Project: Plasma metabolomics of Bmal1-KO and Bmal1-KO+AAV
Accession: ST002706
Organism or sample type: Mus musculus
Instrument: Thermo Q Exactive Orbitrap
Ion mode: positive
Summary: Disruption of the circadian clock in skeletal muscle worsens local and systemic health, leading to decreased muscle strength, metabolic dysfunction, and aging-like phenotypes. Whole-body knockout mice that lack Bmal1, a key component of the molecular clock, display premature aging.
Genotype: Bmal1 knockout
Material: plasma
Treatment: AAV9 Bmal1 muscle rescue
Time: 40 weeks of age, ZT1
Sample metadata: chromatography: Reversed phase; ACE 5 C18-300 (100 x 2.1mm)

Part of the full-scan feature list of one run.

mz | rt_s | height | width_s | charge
81.070 | 3 | 1.4e5 | 1 | -
92.504 | 4 | 9.2e5 | 1 | -
118.028 | 4 | 7.8e5 | 1 | -
147.476 | 4 | 7.4e5 | 1 | -
91.006 | 4 | 5.2e5 | 1 | -
113.518 | 4 | 4.6e5 | 1 | -
116.529 | 4 | 2.1e5 | 1 | -
86.506 | 4 | 9.9e5 | 1 | -
132.531 | 4 | 9.3e5 | 1 | -
171.959 | 4 | 9.3e5 | 1 | -
101.012 | 4 | 9.2e5 | 1 | -
223.988 | 4 | 8.5e5 | 2 | -
326.919 | 4 | 8.4e5 | 1 | -
138.980 | 4 | 8.0e5 | 1 | -
91.009 | 4 | 7.1e5 | 1 | -
261.894 | 4 | 6.7e5 | 1 | -
77.001 | 4 | 6.6e5 | 1 | -
79.997 | 4 | 6.4e5 | 1 | -
119.025 | 4 | 5.6e5 | 1 | -
185.982 | 4 | 5.5e5 | 1 | -
359.165 | 4 | 5.4e5 | 1 | -
337.166 | 4 | 5.3e5 | 1 | -
410.748 | 4 | 5.1e5 | 1 | -
160.964 | 4 | 4.9e5 | 1 | -
163.965 | 4 | 4.9e5 | 1 | -
237.660 | 4 | 4.9e5 | 1 | -
86.007 | 4 | 4.9e5 | 1 | -
226.179 | 4 | 4.8e5 | 1 | -
137.987 | 4 | 4.8e5 | 1 | -
217.147 | 4 | 4.8e5 | 1 | -
102.509 | 4 | 4.7e5 | 1 | -
205.016 | 4 | 4.0e5 | 1 | -
70.992 | 4 | 2.3e5 | 1 | -
312.324 | 4 | 2.2e5 | 1 | -
96.972 | 4 | 1.8e5 | 1 | -
411.740 | 4 | 1.5e5 | 1 | -
185.153 | 4 | 1.3e5 | 1 | -
101.071 | 4 | 6.2e5 | 1 | -
250.177 | 4 | 5.3e5 | 1 | -
784.584 | 4 | 4.8e5 | 1 | -
